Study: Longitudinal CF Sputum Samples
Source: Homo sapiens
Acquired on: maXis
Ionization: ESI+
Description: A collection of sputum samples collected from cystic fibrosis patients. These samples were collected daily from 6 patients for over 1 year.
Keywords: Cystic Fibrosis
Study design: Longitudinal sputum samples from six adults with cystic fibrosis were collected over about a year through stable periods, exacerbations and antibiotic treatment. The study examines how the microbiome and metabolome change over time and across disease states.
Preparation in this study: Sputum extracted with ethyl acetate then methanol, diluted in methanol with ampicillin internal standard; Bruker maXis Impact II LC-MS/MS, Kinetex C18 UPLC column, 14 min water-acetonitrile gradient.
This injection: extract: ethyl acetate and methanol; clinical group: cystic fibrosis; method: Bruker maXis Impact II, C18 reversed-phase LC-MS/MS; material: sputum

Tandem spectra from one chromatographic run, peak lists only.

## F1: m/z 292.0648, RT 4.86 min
123.0002;3
128.0654;5
129.0714;13
158.9777;100
159.9800;5
160.9747;60
161.9804;3
205.0999;3

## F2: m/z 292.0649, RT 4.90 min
123.0027;7
124.0085;2
128.0635;6
129.0710;12
158.9778;100
159.9815;7
160.9748;51

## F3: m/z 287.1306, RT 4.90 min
87.0274;7
165.0691;60
166.0793;100
167.0781;8
168.0615;10
172.9570;6
182.0710;6
201.0448;33
202.0462;4
226.0539;5

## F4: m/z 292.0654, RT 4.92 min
123.0016;6
124.0079;3
128.0637;6
129.0720;12
158.9777;100
159.9807;6
160.9749;56

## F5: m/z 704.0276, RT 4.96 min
120.0816;60
174.0922;24
202.0822;35
229.1538;100
349.1492;58
637.3438;13
660.8625;17
698.0285;16
698.3627;18
704.0195;18

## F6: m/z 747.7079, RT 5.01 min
104.0585;13
229.0659;31
246.0929;48
333.1182;18
703.3624;15
741.3769;13
741.7053;20
742.0446;25
742.3702;17
747.7068;100

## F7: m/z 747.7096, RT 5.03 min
104.0553;31
201.0706;18
246.0892;78
333.1223;31
435.1710;14
703.3757;20
717.3898;15
741.7104;26
742.3661;26
747.7059;100

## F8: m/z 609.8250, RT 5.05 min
129.1044;13
130.0887;12
136.0783;31
197.1263;13
216.0967;11
275.0382;95
276.0443;42
277.0367;100
279.0331;25
300.1300;13

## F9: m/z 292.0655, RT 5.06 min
123.0021;7
124.0089;2
128.0644;7
129.0722;14
158.9779;100
159.9812;8
160.9749;55
161.9773;2
205.1018;3

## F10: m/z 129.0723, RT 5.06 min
102.0495;100
103.0563;32
115.0558;16
127.0595;55
129.0711;83

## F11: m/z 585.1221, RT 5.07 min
129.0735;17
130.0752;4
158.9781;52
159.9834;4
160.9751;27
275.0396;100
276.0411;20
277.0356;49
278.0408;11
279.0362;5

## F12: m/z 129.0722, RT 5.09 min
101.0431;29
102.0507;69
127.0312;18
127.0592;23
129.0692;100

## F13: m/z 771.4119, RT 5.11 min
184.0724;20
201.1200;10
422.2164;9
498.2426;9
518.9716;9
589.2416;10
691.0673;9
765.3953;10
769.7474;10
771.4162;100

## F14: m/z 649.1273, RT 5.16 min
129.0740;10
158.9767;10
160.9745;12
275.0387;100
276.0460;22
277.0341;43
278.0382;6
279.0401;5
306.0835;7
308.0786;6

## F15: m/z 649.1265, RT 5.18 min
129.1017;10
158.9778;14
217.1346;23
261.1659;9
275.0398;100
276.0478;17
277.0374;45
278.0368;18
279.0336;11
308.0773;13

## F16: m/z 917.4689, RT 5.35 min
136.0793;64
216.1008;79
253.1192;87
453.2376;69
777.3617;70
777.9141;100
778.4335;67
778.9164;95
845.7700;70
868.9511;64

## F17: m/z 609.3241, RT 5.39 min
136.0787;100
188.1018;64
216.0987;36
253.1194;65
254.1246;25
300.1402;30
301.2071;21
384.2239;19
522.7775;23
562.2735;22

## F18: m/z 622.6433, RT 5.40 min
136.0782;43
188.1013;100
216.1042;48
498.2845;43
550.2841;97
550.6111;47
606.2935;42
615.9709;60
616.2922;74
616.9657;54

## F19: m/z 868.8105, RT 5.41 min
143.1218;39
203.0852;46
260.1068;39
345.1955;87
373.1904;100
504.2354;65
716.9218;37
750.6364;32
865.7711;41
866.1429;35

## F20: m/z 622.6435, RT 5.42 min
188.1033;61
238.9601;37
381.1564;38
463.9745;39
476.9883;37
544.5554;34
550.2772;100
565.9537;37
566.3206;42
615.9364;41

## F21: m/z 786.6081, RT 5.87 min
184.0738;40
201.1276;8
217.1387;8
339.2896;11
603.5271;37
604.5357;30
605.5494;100
606.5438;26
779.0648;7
786.6118;22

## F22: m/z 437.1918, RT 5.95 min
117.0039;9
120.0874;11
129.0734;15
158.9792;77
184.0774;12
250.9129;9
274.9761;12
275.0357;13
319.0966;10
437.1945;100

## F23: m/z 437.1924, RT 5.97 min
103.0630;4
120.0819;14
129.0770;6
158.9776;73
159.9786;3
165.1655;3
196.9914;3
234.9223;3
275.0344;9
437.1921;100

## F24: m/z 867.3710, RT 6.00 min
229.1670;10
245.1200;9
437.1868;11
453.1648;100
454.1704;28
455.1741;10
502.4894;8
530.5458;10
603.5373;10
605.5401;11

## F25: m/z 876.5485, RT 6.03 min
187.1444;24
215.1389;19
343.1899;25
437.1915;61
438.2006;15
462.3383;100
463.3495;31
603.5253;25
790.0803;16
873.1579;16

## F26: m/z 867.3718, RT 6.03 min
331.0972;12
347.1860;12
437.1922;27
453.1649;100
454.1649;38
456.1768;11
543.2496;12
603.5227;15
605.5587;15
807.9835;11

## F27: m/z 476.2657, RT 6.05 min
105.0730;7
107.0890;5
119.0882;28
120.0921;5
135.0825;12
306.2748;7
337.2729;100
338.2746;11
339.2887;45
340.2976;7

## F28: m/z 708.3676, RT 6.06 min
119.0833;15
184.0742;19
195.0286;13
197.1256;13
268.2225;29
270.1440;16
275.0404;19
437.1917;100
438.1974;27
591.2836;19

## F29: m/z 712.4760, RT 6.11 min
262.2538;3
280.2633;100
281.2683;27
298.2750;13
299.2764;2
437.1919;4
438.1952;4

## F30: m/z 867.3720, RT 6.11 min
312.2625;7
438.1958;5
447.2192;7
453.1645;100
453.2812;6
454.1678;15
455.1765;14
603.5332;9
604.5336;6
644.0104;7

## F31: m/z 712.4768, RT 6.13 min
250.2547;2
251.2622;2
280.2635;100
281.2666;15
298.2738;11
299.2846;2
437.1929;4

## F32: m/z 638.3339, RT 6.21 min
83.0550;6
129.0564;13
147.1182;5
197.1174;6
215.1142;6
269.2259;13
361.2727;100
362.2786;27
449.2986;6
460.2753;5

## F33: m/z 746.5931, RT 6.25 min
81.0786;4
94.0676;4
184.0732;100
184.1105;5
185.0776;5
220.0968;3
267.2655;7
605.5541;22
606.5477;6
746.6024;10

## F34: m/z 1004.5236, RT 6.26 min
283.1270;76
295.1138;26
343.2000;24
414.1694;100
415.1721;29
513.2349;58
701.2991;21
867.1358;31
964.8394;29
965.5050;18

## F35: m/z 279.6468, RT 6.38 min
104.1108;17
125.0032;19
128.9902;13
154.9413;21
162.9494;12
172.9591;12
184.0740;100
207.0578;11
216.9778;20
240.1082;19

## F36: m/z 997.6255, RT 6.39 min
104.1102;6
184.0732;52
185.0768;9
337.2790;4
366.1340;4
520.3351;100
521.3476;29
524.2735;8
542.3212;11
543.3331;7

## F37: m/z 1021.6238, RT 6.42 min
184.0750;35
361.2758;6
362.2811;3
520.3391;100
521.3432;35
522.3499;7
524.2696;7
525.2792;3
542.3220;12
544.3338;3

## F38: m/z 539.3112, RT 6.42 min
86.1001;6
146.9844;39
184.0735;29
240.1009;8
337.2747;29
359.2459;8
418.6664;6
479.1958;5
483.2464;100
497.1985;6

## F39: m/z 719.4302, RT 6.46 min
101.0731;5
183.0799;9
184.0733;100
200.1022;13
268.2267;10
282.2742;6
339.2802;11
356.2830;11
356.3053;9
467.3220;7

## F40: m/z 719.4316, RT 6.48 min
184.0728;100
200.1034;15
268.2283;6
315.1362;6
334.1435;6
339.2601;11
347.1643;7
356.2888;13
467.3250;11
577.5195;5

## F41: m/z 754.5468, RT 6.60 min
184.0745;25
282.2778;14
313.2711;35
363.2868;9
382.2671;35
467.3582;13
495.3463;11
496.3549;11
518.3159;11
754.5416;100

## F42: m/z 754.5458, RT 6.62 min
184.0761;15
260.1961;8
268.2271;11
313.2717;9
363.2860;7
382.2692;32
383.2756;8
467.3575;7
495.3546;15
754.5451;100

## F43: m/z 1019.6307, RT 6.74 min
104.1102;4
184.0738;16
478.3273;4
496.3361;100
497.3399;26
518.3168;15
519.3214;5
522.3542;12
544.3293;8
1017.6779;9

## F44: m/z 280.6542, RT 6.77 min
125.0007;21
136.9328;31
154.9413;28
172.9534;27
184.0736;63
190.9654;100
192.9557;30
216.9794;40
228.9813;28
240.1012;55

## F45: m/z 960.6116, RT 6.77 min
104.1091;5
339.2859;100
340.2908;23
480.3073;34
481.3002;5
522.3518;5
523.3590;4
544.3344;23
545.3384;5
560.3213;5

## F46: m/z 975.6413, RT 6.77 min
184.0722;14
264.2687;10
339.2926;15
485.2534;17
496.3361;100
497.3477;17
498.3363;8
522.3491;32
544.3367;46
545.3399;14

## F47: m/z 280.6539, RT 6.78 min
125.0045;36
136.9333;21
154.9448;21
181.0240;18
184.0741;100
190.9617;33
192.9571;17
216.9814;36
240.0985;40
246.9848;22

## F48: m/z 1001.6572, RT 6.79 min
184.0735;45
185.0783;4
339.2868;8
340.2911;4
485.2575;2
522.3531;100
523.3564;32
524.3597;6
544.3334;12
545.3405;4

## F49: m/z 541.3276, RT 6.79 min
146.9838;37
184.0749;9
240.1020;6
339.2885;49
340.2963;5
372.1832;7
475.2076;6
485.2608;100
486.2701;7
541.3250;22

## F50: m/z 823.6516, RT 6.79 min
184.0743;100
185.0787;5
504.3415;3
522.3546;55
523.3608;16
524.3640;4

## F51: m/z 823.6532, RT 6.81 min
184.0746;100
185.0773;5
302.3060;3
339.2869;3
504.3396;4
522.3550;58
523.3544;21
524.3536;3

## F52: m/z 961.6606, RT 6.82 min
184.0749;80
339.2898;57
340.2982;10
440.3096;24
462.2964;10
480.3104;48
481.3048;20
482.3549;11
522.3559;100
523.3607;23

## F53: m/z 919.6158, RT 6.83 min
339.2906;43
397.2711;29
422.3000;14
440.3141;85
441.3142;30
462.2983;20
480.3061;77
481.3113;29
482.3608;100
483.3604;28

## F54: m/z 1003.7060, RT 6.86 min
104.1088;8
184.0718;7
339.2840;5
480.3064;8
482.3577;100
483.3599;17
504.3395;10
522.3525;62
523.3554;21
1003.7105;32

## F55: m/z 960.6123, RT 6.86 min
438.2941;21
439.2958;7
480.3063;35
481.3072;10
482.3571;98
483.3618;25
484.3703;6
522.3517;100
523.3563;27
524.3591;5

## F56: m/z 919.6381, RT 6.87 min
104.1097;4
339.2861;13
438.2962;13
439.2997;5
462.2941;7
480.3046;25
481.3090;7
482.3579;100
483.3598;23
484.3644;4

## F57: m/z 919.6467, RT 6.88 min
104.1110;6
339.2883;19
438.2963;19
480.3077;18
480.3426;21
481.3090;9
481.3415;8
482.3578;100
483.3611;23
484.3592;6

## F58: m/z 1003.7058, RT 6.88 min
104.1102;13
480.3448;20
482.3581;93
483.3608;28
522.3519;100
523.3574;22
524.3622;7
544.3318;6
1001.6920;11
1003.7021;35

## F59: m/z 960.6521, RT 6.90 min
104.1114;4
184.0739;8
438.3008;9
480.3452;18
481.3478;5
482.3582;14
483.3618;4
522.3536;100
523.3541;34
524.3595;6

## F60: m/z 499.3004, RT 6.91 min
104.1094;18
184.0735;35
266.2855;9
339.2881;10
361.2788;8
443.2511;100
444.2590;12
459.2453;34
475.2107;10
479.3392;12

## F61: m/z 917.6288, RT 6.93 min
339.2862;73
340.2900;19
438.2940;60
480.3070;72
480.3466;100
481.3506;52
482.3669;69
544.3270;21
655.5547;53
803.4623;18

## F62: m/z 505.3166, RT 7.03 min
86.1005;5
104.1099;100
105.1128;2
125.0026;9
184.0737;45
240.1003;2
365.3030;23
366.3088;5
490.3623;3

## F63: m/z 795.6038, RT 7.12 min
184.0735;100
185.0767;6
605.5421;2
606.5549;16
607.5653;5
608.5641;2

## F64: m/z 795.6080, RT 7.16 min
184.0743;100
185.0798;3
339.2852;5
606.5488;11
607.5533;9
608.5671;2
708.3489;2
795.6155;5

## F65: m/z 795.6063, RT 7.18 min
184.0738;100
185.0807;4
341.2985;4
605.5504;5
606.5543;10
607.5555;14
653.5555;2
795.6120;5

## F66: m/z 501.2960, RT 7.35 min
195.0011;8
255.0643;3
341.3075;14
362.2720;3
364.9724;3
443.2506;13
461.2612;100
461.3358;4
462.2679;8
482.3929;3

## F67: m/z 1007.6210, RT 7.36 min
184.0738;7
341.3036;11
464.3110;6
482.3226;32
483.3252;7
506.3524;3
524.3678;100
525.3729;34
526.2899;4
526.3748;5

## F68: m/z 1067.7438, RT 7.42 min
158.9686;9
495.3629;12
546.3458;42
562.3196;9
608.4255;15
768.5914;17
769.5801;10
835.6031;10
836.6213;15
1067.7428;100

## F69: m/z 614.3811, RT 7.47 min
138.0569;100
168.0669;69
186.0764;36
204.0853;61
264.2684;93
265.2714;17
366.1396;18
502.4911;29
520.5096;48
521.5069;22

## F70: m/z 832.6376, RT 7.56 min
104.1099;9
184.0747;7
473.2975;29
474.2998;6
532.3708;100
533.3737;28
534.3766;5

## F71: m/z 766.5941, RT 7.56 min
184.0737;82
185.0795;4
294.3143;17
295.3188;5
312.3239;11
313.3250;3
448.3176;13
466.3262;100
467.3310;21
468.3388;6

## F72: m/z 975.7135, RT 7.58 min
466.3303;6
508.3746;28
509.3758;8
510.2935;5
510.3899;100
511.2889;2
511.3924;26
512.3964;5

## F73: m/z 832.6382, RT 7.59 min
104.1086;14
184.0743;73
185.0771;5
471.2948;11
473.3004;30
530.3552;26
531.3572;7
532.3717;100
533.3752;17
830.6849;7

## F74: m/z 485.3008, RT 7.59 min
176.9933;8
195.0034;5
341.3044;14
365.3052;6
390.2163;5
427.2572;5
445.2677;100
445.3250;4
446.2680;6
466.3290;4

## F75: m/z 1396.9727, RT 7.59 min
466.3289;100
467.3324;23
468.3268;5
508.3660;7
508.4216;5
510.3901;14
931.6185;5
931.6741;8
932.6481;10
933.6685;6

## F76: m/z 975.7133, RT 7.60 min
104.1093;6
449.2382;5
466.3299;9
467.3364;5
508.3719;74
509.3800;20
510.2853;10
510.3894;100
511.3888;19
512.3895;6

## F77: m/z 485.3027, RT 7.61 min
120.9711;5
176.9963;17
184.0685;6
339.2868;6
340.0572;5
341.3017;10
427.2557;6
445.2648;100
446.2736;8
483.7359;6

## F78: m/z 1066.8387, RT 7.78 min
264.2635;12
366.1382;10
520.5098;9
710.5251;13
711.5333;11
733.5481;9
765.5457;9
768.5839;100
769.5845;56
770.6073;17

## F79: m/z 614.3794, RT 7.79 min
138.0566;100
168.0664;70
186.0764;33
204.0865;70
264.2679;82
265.2717;26
366.1372;20
502.4915;18
520.5057;59
521.5095;16

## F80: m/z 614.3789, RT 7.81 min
138.0568;98
168.0659;60
186.0774;29
204.0860;50
264.2680;100
265.2719;23
366.1396;29
502.4936;19
520.5054;55
521.5106;20

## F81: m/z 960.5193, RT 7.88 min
237.1260;100
366.1344;13
555.2549;15
683.3077;13
684.3185;14
792.4229;13
881.5062;13
899.4889;13
956.0320;32
957.5660;16

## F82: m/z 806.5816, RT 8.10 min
146.9838;10
184.0743;100
185.0743;9
361.2720;15
363.2830;6
603.5344;11
623.4823;4
625.5153;6
626.5346;5
804.5486;8

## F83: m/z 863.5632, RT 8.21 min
184.0752;38
185.0782;10
263.2426;13
267.2701;8
341.3046;8
520.5046;19
603.5331;100
604.5347;64
605.5416;38
606.5491;13

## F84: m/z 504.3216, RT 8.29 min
169.0867;8
214.1201;7
263.0383;10
304.7047;7
319.1089;34
320.1095;10
375.1729;100
376.1831;19
431.2362;24
487.2985;7

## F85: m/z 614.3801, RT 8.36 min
138.0553;100
168.0657;39
169.0647;14
186.0777;38
204.0892;63
264.2683;84
265.2679;18
366.1386;35
520.5085;27
521.5146;24

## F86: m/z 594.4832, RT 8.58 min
86.1012;13
104.1108;100
125.0059;19
184.0747;83
228.9833;7
240.1006;6
307.1647;6
325.1778;7
344.3065;7
594.4781;62

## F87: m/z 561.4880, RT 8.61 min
104.1114;100
119.0930;18
184.0759;66
279.2289;20
293.2499;21
307.2669;29
405.3718;29
460.3834;20
543.4739;20
561.4835;88

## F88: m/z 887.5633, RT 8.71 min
184.0746;64
185.0800;8
203.1823;11
283.0196;25
341.2986;22
342.3033;9
627.5327;100
628.5310;38
629.5427;29
630.5447;8

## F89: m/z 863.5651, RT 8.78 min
184.0752;97
185.0770;18
474.3741;10
601.5143;10
603.5341;100
603.6178;11
604.5331;42
605.5417;27
859.5948;11
861.6180;16

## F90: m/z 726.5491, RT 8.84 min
146.9840;19
184.0759;16
337.2731;54
339.2882;47
542.4891;100
543.4928;41
585.5220;26
666.4831;85
667.4845;36
726.5566;22

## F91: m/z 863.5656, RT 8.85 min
184.0736;100
185.0759;6
283.0040;6
363.2776;7
601.5226;9
603.5355;59
604.5359;20
605.5417;11
675.5186;8
859.6281;8

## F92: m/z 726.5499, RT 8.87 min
146.9832;19
184.0755;16
337.2730;49
339.2892;42
542.4891;97
543.4914;36
585.5214;19
666.4801;100
667.4834;35
726.5535;17

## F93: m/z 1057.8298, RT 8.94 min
666.4828;13
667.4944;6
668.4822;2
725.5528;100
726.5569;46
727.5659;8
728.5506;3

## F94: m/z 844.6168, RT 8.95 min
146.9850;5
184.0745;100
185.0777;6
659.5322;4
783.5310;16
784.5179;5
785.5317;11
789.5712;8
842.5983;11
844.6169;11

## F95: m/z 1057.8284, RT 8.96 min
542.4872;2
666.4840;13
667.4851;5
725.5572;100
726.5604;51
727.5598;8
728.5742;3

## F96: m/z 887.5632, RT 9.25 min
184.0754;100
185.0760;20
283.0217;25
341.3014;13
342.3052;15
627.5326;45
628.5530;12
629.5607;17
630.5438;11
884.7410;10

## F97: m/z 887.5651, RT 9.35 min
184.0746;100
185.0747;8
283.0143;10
341.2978;11
627.5355;18
628.5403;9
629.5406;14
883.7198;8
884.7366;8
885.7625;7

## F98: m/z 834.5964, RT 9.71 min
184.0742;100
185.0782;4
236.2386;5
264.2677;12
474.4659;4
492.4753;21
493.4794;5
649.5093;4
832.5812;7
834.5919;8

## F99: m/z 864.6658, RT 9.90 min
184.0748;100
255.2495;6
262.2525;20
264.2643;9
518.4911;9
518.7849;6
519.4939;13
520.5036;7
862.6118;11
864.6645;9

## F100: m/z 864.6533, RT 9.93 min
184.0740;100
262.2531;13
264.2668;13
264.3331;8
265.2753;13
518.4920;12
519.4926;9
561.5242;7
605.5494;8
843.5966;8
